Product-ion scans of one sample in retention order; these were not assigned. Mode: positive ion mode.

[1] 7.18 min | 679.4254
337.166:42 337.232:43 341.184:128 343.225:59 353.204:51 359.191:393 360.192:90 365.179:999 366.183:227 367.221:210 377.200:224 383.190:929 384.194:224 387.234:44 389.207:45 401.201:169 679.433:44

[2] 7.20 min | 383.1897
84.961:50 97.968:63 104.999:64 112.989:61 133.064:143 137.027:52 155.039:45 169.015:52 191.037:69 193.038:50 209.050:153 227.058:97 245.068:48 249.081:48 251.096:49 267.093:77 289.112:47 307.133:46 313.112:47 365.178:999 366.182:243 383.188:283

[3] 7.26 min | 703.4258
341.179:105 359.189:269 360.191:68 365.179:791 366.183:175 367.199:69 377.198:146 381.175:55 383.191:999 384.192:267 385.201:104 401.198:105 402.201:48

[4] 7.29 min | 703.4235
341.180:151 343.227:62 359.189:391 360.197:76 365.179:963 366.183:278 367.195:148 377.203:162 381.176:62 383.189:999 384.191:187 385.203:174 399.181:43 401.198:109 402.198:50 419.185:45 665.382:49 701.405:81

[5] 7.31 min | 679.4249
341.179:706 342.183:153 359.190:999 360.194:223 365.180:59 377.200:332 378.201:56

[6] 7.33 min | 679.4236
341.179:872 342.183:199 343.186:51 359.190:999 360.192:253 361.205:77 377.202:206 379.213:44

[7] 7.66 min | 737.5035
644.009:50 737.503:999

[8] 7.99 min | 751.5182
155.110:15 751.517:999

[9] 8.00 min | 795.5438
261.174:32 593.376:28 795.544:999

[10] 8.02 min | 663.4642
663.274:5 663.466:999

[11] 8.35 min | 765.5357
765.536:999

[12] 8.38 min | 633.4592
80.951:11 633.455:999

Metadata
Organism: Homo sapiens
Mass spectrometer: maXis
Study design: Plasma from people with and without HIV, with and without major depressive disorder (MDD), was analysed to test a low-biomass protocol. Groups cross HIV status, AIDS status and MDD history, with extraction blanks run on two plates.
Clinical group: HIV+, Lifetime MDD
Material: blood plasma
Mdd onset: After HIV
Dataset: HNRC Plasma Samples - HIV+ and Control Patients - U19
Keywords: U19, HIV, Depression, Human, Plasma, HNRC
